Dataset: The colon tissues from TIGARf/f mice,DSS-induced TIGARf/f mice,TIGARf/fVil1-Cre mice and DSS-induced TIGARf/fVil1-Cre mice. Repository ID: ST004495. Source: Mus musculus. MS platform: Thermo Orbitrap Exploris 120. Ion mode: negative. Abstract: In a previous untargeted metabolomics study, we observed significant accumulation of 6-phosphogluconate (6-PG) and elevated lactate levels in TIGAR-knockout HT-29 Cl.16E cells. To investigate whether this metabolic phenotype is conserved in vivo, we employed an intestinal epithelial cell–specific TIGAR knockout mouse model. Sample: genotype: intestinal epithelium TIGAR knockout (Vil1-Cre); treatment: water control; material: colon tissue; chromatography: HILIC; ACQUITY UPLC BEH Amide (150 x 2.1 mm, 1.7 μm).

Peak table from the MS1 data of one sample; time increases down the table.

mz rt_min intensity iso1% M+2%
212.0023 0.86 1.4e5 - -
279.1635 0.87 1.0e6 16 -
323.1898 0.87 5.6e5 - -
281.0125 0.87 3.4e5 - -
79.9574 0.87 2.1e5 - -
173.9906 0.87 1.5e5 - -
719.2909 0.87 1.8e5 - -
653.2627 0.87 1.4e5 - -
558.2597 0.88 6.0e5 29 -
637.2881 0.88 5.7e5 39 -
391.1764 0.88 5.3e5 - -
429.1533 0.88 4.1e5 - -
479.3200 0.88 3.7e5 - -
571.2589 0.88 2.6e5 - -
731.4600 0.88 2.5e5 - -
96.9605 0.88 2.4e5 - -
457.2509 0.88 2.3e5 - -
409.2627 0.88 1.9e5 - -
458.2577 0.88 1.8e5 - -
394.1511 0.88 1.6e5 - -
363.1246 0.88 1.3e5 - -
629.3102 0.88 6.3e5 - -
550.2820 0.88 6.1e5 34 -
477.3045 0.88 5.9e5 32 -
120.0316 0.88 4.9e5 - -
854.1778 0.88 2.4e5 - -
323.1067 0.88 1.9e5 - -
96.9585 0.88 1.8e5 - -
511.1564 0.88 1.6e5 - -
918.1894 0.88 1.5e5 - -
645.2849 0.88 1.4e5 - -
243.8913 0.88 1.3e5 - -
363.0174 0.89 1.0e6 16 -
333.0075 0.89 6.2e5 - -
224.0214 0.89 4.8e5 - -
787.1904 0.89 4.1e5 - -
790.1651 0.89 4.0e5 - -
285.1344 0.89 3.4e5 - -
563.2811 0.89 2.8e5 - -
641.0905 0.89 2.5e5 - -
915.5981 0.89 8.6e5 60 21
723.1785 0.89 6.7e5 - -
726.1528 0.89 3.9e5 - -
677.4028 0.89 2.9e5 - -
178.8804 0.89 2.2e5 - -
675.1610 0.89 2.0e5 - -
659.1657 0.90 8.3e5 - -
367.2155 0.90 6.8e5 - -
646.3472 0.90 6.5e5 39 -
662.1404 0.90 5.5e5 - -
346.1766 0.90 5.5e5 - -
461.2728 0.90 3.8e5 - -
611.1488 0.90 3.0e5 - -
368.2222 0.90 2.9e5 - -
711.2882 0.90 1.9e5 - -
156.9908 0.90 1.6e5 - -
595.1535 0.90 9.8e5 22 -
297.0471 0.90 5.7e5 - -
486.9258 0.90 4.3e5 - -
547.1357 0.90 4.2e5 - -
546.9471 0.90 4.0e5 - -
484.9287 0.90 3.8e5 - -
598.1277 0.90 3.7e5 - -
678.2970 0.90 3.6e5 - -
561.9403 0.90 3.5e5 - -
563.9369 0.90 3.2e5 - -
597.8976 0.90 2.9e5 - -
452.9641 0.90 2.6e5 - -
527.3181 0.90 2.4e5 - -
698.2862 0.90 2.3e5 - -
595.9012 0.90 1.9e5 - -
518.8896 0.90 1.7e5 - -
407.2951 0.91 1.1e6 38 -
531.1410 0.91 9.5e5 23 -
472.9099 0.91 8.4e5 42 58
436.9512 0.91 7.7e5 - -
496.9724 0.91 7.5e5 - -
438.9484 0.91 7.5e5 - -
498.9697 0.91 7.1e5 - -
535.9054 0.91 6.9e5 - -
470.9126 0.91 6.8e5 - -
463.0114 0.91 6.6e5 - -
533.9082 0.91 6.3e5 - -
580.3393 0.91 6.3e5 39 -
532.9307 0.91 5.9e5 - -
499.9471 0.91 5.5e5 - -
435.2032 0.91 5.4e5 - -
549.9215 0.91 5.4e5 - -
465.0088 0.91 5.3e5 - -
501.9440 0.91 5.2e5 - -
530.9337 0.91 4.7e5 - -
537.9025 0.91 4.6e5 - -
544.9496 0.91 4.4e5 - -
440.9459 0.91 4.4e5 - -
500.9669 0.91 4.1e5 - -
510.9882 0.91 4.0e5 - -
547.9240 0.91 4.0e5 - -
512.9855 0.91 3.9e5 - -
551.9175 0.91 3.7e5 - -
513.9634 0.91 3.7e5 - -
492.8548 0.91 3.4e5 - -
461.0143 0.91 3.3e5 - -
404.9875 0.91 3.3e5 - -
494.9758 0.91 3.3e5 - -
515.9599 0.91 3.3e5 - -
434.9541 0.91 3.3e5 - -
583.8824 0.91 3.2e5 - -
554.3364 0.91 3.2e5 - -
450.9670 0.91 3.2e5 - -
585.8792 0.91 3.1e5 - -
506.8705 0.91 3.1e5 - -
504.8738 0.91 3.1e5 - -
480.9600 0.91 3.1e5 - -
581.8851 0.91 3.0e5 - -
571.8631 0.91 2.5e5 - -
490.8573 0.91 2.3e5 - -
565.9338 0.91 2.3e5 - -
599.8945 0.91 2.2e5 - -
534.9290 0.91 2.1e5 - -
497.9500 0.91 2.1e5 - -
307.1224 0.91 2.0e5 - -
578.9111 0.91 2.0e5 - -
479.9569 0.91 1.9e5 - -
515.9159 0.91 1.9e5 - -
465.9863 0.91 1.8e5 - -
433.2622 0.91 1.8e5 - -
508.9915 0.91 1.7e5 - -
529.9762 0.91 1.7e5 - -
408.9199 0.91 1.0e6 - -
458.8939 0.91 8.6e5 54 -
422.9353 0.91 8.5e5 - -
410.9169 0.91 8.4e5 - -
424.9328 0.91 7.8e5 - -
456.8968 0.91 7.7e5 - -
444.8782 0.91 7.4e5 - -
482.9570 0.91 6.7e5 - -
484.9541 0.91 6.5e5 - -
475.3097 0.91 6.4e5 37 -
442.8809 0.91 5.6e5 - -
487.9286 0.91 5.5e5 - -
521.8896 0.91 5.4e5 - -
519.8922 0.91 5.1e5 - -
448.9957 0.91 5.0e5 - -
446.8750 0.91 5.0e5 - -
518.9150 0.91 4.9e5 - -
412.9142 0.91 4.8e5 - -
460.8907 0.91 4.8e5 - -
485.9313 0.91 4.7e5 - -
468.9409 0.91 4.7e5 - -
426.9297 0.91 4.5e5 - -
470.9374 0.91 4.3e5 - -
569.8665 0.91 4.0e5 - -
450.9927 0.91 3.9e5 - -
523.8863 0.91 3.9e5 - -
434.9802 0.91 3.7e5 - -
471.9156 0.91 3.6e5 - -
507.8742 0.91 3.4e5 - -
454.8999 0.91 3.2e5 - -
516.9179 0.91 3.1e5 - -
503.9415 0.91 3.1e5 - -
486.9503 0.91 3.0e5 - -
388.9745 0.91 2.8e5 - -
390.9715 0.91 2.8e5 - -
505.8772 0.91 2.6e5 - -
472.9327 0.91 2.6e5 - -
468.9153 0.91 2.6e5 - -
567.8692 0.91 2.4e5 - -
555.8513 0.91 2.2e5 - -
217.0175 0.91 1.9e5 - -
577.2330 0.92 8.9e5 - -
203.0019 0.92 7.5e5 - -
159.0818 0.92 6.1e5 - -
407.2474 0.92 5.9e5 38 -
394.9043 0.92 5.8e5 115 -
708.2899 0.92 5.3e5 51 -
467.1278 0.92 4.9e5 - -
374.9588 0.92 4.6e5 - -
233.1035 0.92 4.5e5 - -
761.4127 0.92 4.4e5 - -
406.9230 0.92 4.2e5 - -
777.4079 0.92 4.1e5 - -
225.0251 0.92 3.6e5 - -
428.8652 0.92 3.5e5 - -
436.9769 0.92 3.0e5 - -
361.1866 0.92 2.9e5 - -
392.9076 0.92 2.6e5 - -
338.2249 0.92 1.7e5 - -
225.9267 0.92 1.5e5 - -
159.0851 0.92 1.1e6 - -
459.2778 0.92 9.0e5 - -
705.3172 0.92 6.8e5 67 -
561.2867 0.92 6.7e5 - -
224.0278 0.92 5.3e5 - -
179.1077 0.92 4.5e5 - -
787.3775 0.92 3.9e5 - -
431.2461 0.93 7.8e5 - -
154.0145 0.93 7.7e5 - -
163.1089 0.93 7.0e5 - -
162.9824 0.93 6.5e5 - -
449.2029 0.93 5.5e5 - -
457.2625 0.93 5.1e5 - -
543.1728 0.93 4.0e5 - -
325.2177 0.93 1.0e6 - -
110.8131 0.93 9.0e5 - -
393.2491 0.93 6.6e5 - -
98.6122 0.93 5.9e5 - -
411.2421 0.93 4.9e5 - -
149.0095 0.93 4.5e5 - -
111.0634 0.93 2.8e5 - -
203.0739 0.93 2.7e5 - -
119.9938 0.93 9.3e5 - -
929.4581 0.93 8.9e5 - -
483.2198 0.93 7.8e5 - -
560.1878 0.93 5.7e5 - -
465.2294 0.93 5.3e5 - -
209.0853 0.93 5.3e5 - -
84.0091 0.93 5.1e5 - -
778.4857 0.93 5.1e5 - -
80.9168 0.93 4.6e5 - -
931.4583 0.93 4.5e5 - -
289.1811 0.93 4.2e5 - -
441.2306 0.93 3.6e5 - -
236.1055 0.93 2.7e5 - -
168.0315 0.94 1.1e6 - -
219.1754 0.94 4.6e5 - -
546.2203 0.94 4.2e5 - -
110.8110 0.94 3.6e5 - -
231.9436 0.94 2.9e5 - -
413.1576 0.94 7.0e5 - -
401.2004 0.94 6.3e5 - -
335.1535 0.94 5.0e5 - -
834.5083 0.94 3.7e5 - -
118.9269 0.94 2.7e5 - -
582.2412 0.95 1.1e6 56 -
281.1581 0.95 8.0e5 - -
495.1726 0.95 6.4e5 46 -
297.1858 0.95 6.4e5 - -
279.1271 0.95 5.3e5 - -
555.2225 0.95 4.2e5 - -
646.3476 0.95 2.6e5 - -
241.1446 0.95 2.5e5 - -
519.2450 0.95 1.0e6 35 -
283.1705 0.95 8.2e5 - -
373.0447 0.95 6.5e5 - -
827.1837 0.95 5.7e5 - -
790.5375 0.95 4.7e5 52 -
495.2783 0.95 4.6e5 - -
124.9993 0.95 4.4e5 - -
353.2134 0.95 4.1e5 - -
760.4911 0.95 3.5e5 - -
257.1396 0.95 2.2e5 - -
124.0017 0.95 2.0e5 - -
277.1661 0.96 5.6e5 - -
114.9341 0.96 4.0e5 - -
216.8804 0.96 3.6e5 - -
171.8852 0.96 2.9e5 - -
457.2263 0.96 7.2e5 - -
424.1773 0.96 6.7e5 - -
611.0956 0.96 6.1e5 - -
255.0206 0.96 5.4e5 - -
89.0244 0.96 4.3e5 - -
390.2392 0.96 3.7e5 - -
284.2677 0.96 2.4e5 - -
738.5074 0.97 9.0e5 49 -
395.2438 0.97 6.7e5 - -
415.2306 0.97 5.2e5 - -
242.1760 0.97 3.7e5 - -
225.1108 0.97 3.6e5 - -
736.4932 0.97 3.5e5 - -
285.1337 0.97 1.1e6 - -
596.3338 0.97 7.3e5 - -
557.4062 0.97 6.9e5 49 -
225.0252 0.97 6.7e5 - -
410.2213 0.97 6.1e5 - -
475.2371 0.97 5.9e5 - -
78.9189 0.97 4.4e5 - -
379.1428 0.97 4.1e5 - -
240.0589 0.97 3.5e5 - -
224.0276 0.98 1.1e6 - -
112.9856 0.98 9.6e5 - -
700.4364 0.98 8.7e5 - -
417.2499 0.98 8.2e5 - -
234.1499 0.98 6.1e5 - -
75.2907 0.98 5.1e5 - -
445.2804 0.98 5.0e5 - -
563.3063 0.98 4.9e5 - -
241.0563 0.98 4.9e5 - -
439.1095 0.98 4.5e5 - -
401.0895 0.98 4.5e5 - -
443.1357 0.98 4.4e5 - -
908.4053 0.98 4.3e5 - -
156.9909 0.98 4.3e5 - -
309.1737 0.98 3.7e5 - -
190.8593 0.98 3.3e5 - -
255.1237 0.98 2.6e5 - -
418.1048 0.98 5.8e5 - -
134.8947 0.98 5.8e5 - -
299.0261 0.98 5.4e5 - -
183.0127 0.98 4.3e5 - -
218.0066 0.98 3.4e5 - -
194.0824 0.98 3.3e5 - -
273.1343 0.98 3.1e5 - -
217.9605 0.98 2.5e5 - -
410.1615 0.99 9.8e5 - -
526.2811 0.99 6.3e5 - -
489.1900 0.99 5.9e5 - -
136.9994 0.99 3.6e5 - -
183.0046 0.99 3.6e5 - -
248.1656 0.99 7.2e5 - -
513.3106 0.99 5.1e5 - -
213.0152 0.99 5.0e5 - -
461.2907 1.00 8.4e5 - -
716.3651 1.00 6.9e5 - -
376.1856 1.00 3.5e5 - -
197.1183 1.00 3.5e5 - -
295.8386 1.00 2.7e5 - -
396.1457 1.00 7.3e5 - -
157.0240 1.00 6.7e5 - -
403.1946 1.00 6.3e5 - -
420.2751 1.00 5.0e5 - -
413.2464 1.00 4.3e5 - -
259.1189 1.00 4.1e5 - -
209.0675 1.00 3.4e5 - -
336.9100 1.00 2.3e5 - -
409.1451 1.00 2.2e5 - -
193.0870 1.00 1.9e5 - -
275.0229 1.00 1.7e5 - -
481.1233 1.00 1.5e5 - -
272.0929 1.01 9.5e5 - -
475.1745 1.01 3.6e5 - -
198.9042 1.01 3.3e5 - -
475.3270 1.01 3.3e5 - -
293.0702 1.01 2.3e5 - -
191.1078 1.01 2.2e5 - -
365.2458 1.01 2.0e5 - -
351.2324 1.01 1.4e5 - -
200.0120 1.01 1.1e6 - -
166.0510 1.01 5.1e5 - -
440.1596 1.01 4.8e5 - -
413.1405 1.01 4.8e5 - -
177.0921 1.01 4.1e5 - -
202.0090 1.01 3.2e5 - -
441.1574 1.01 2.8e5 - -
361.1496 1.01 2.5e5 - -
325.1589 1.01 2.0e5 - -
507.3689 1.01 1.5e5 - -
118.9926 1.01 1.5e5 - -
412.1198 1.01 1.3e5 - -
425.3047 1.01 1.3e5 - -
160.9567 1.02 9.9e5 - -
162.9537 1.02 6.9e5 - -
557.2016 1.02 6.2e5 34 43
413.1964 1.02 2.8e5 - -
213.9638 1.02 2.3e5 - -
211.9467 1.02 2.3e5 - -
286.0721 1.02 2.3e5 - -
325.3111 1.02 2.2e5 - -
412.3427 1.02 2.1e5 - -
247.8923 1.02 2.1e5 - -
126.9956 1.02 2.0e5 - -
669.2785 1.02 2.0e5 - -
163.0765 1.02 1.7e5 - -
353.1994 1.02 1.6e5 - -
411.3175 1.02 1.6e5 - -
524.2766 1.02 1.4e5 - -
379.1556 1.02 6.9e5 24 -
349.0017 1.02 3.4e5 - -
384.3115 1.02 3.2e5 - -
642.2259 1.02 3.1e5 43 -
382.1300 1.02 2.5e5 - -
524.3225 1.02 2.1e5 - -
444.3115 1.02 1.9e5 - -
563.2352 1.02 1.8e5 - -
288.9957 1.02 1.7e5 - -
461.1586 1.02 1.6e5 - -
169.0870 1.02 2.5e5 - -
557.3364 1.02 2.5e5 - -
102.9859 1.02 2.4e5 - -
111.0200 1.02 2.2e5 - -
382.2953 1.02 1.8e5 - -
322.2391 1.02 1.6e5 - -
155.0714 1.03 2.4e5 - -
304.2282 1.03 1.5e5 - -
161.0357 1.03 1.4e5 - -
152.0354 1.03 6.2e5 - -
241.0871 1.03 4.1e5 - -
243.1026 1.03 3.8e5 - -
735.3045 1.03 2.1e5 - -
351.1217 1.03 1.9e5 - -
373.0446 1.03 1.8e5 - -
469.0290 1.03 1.5e5 - -
385.1653 1.04 3.9e5 23 -
379.2485 1.04 2.8e5 - -
397.2590 1.04 2.6e5 - -
167.0379 1.04 2.5e5 - -
534.1981 1.04 2.4e5 - -
149.0608 1.04 2.0e5 - -
135.9533 1.04 1.6e5 - -
224.0565 1.04 1.6e5 - -
162.0561 1.04 1.5e5 - -
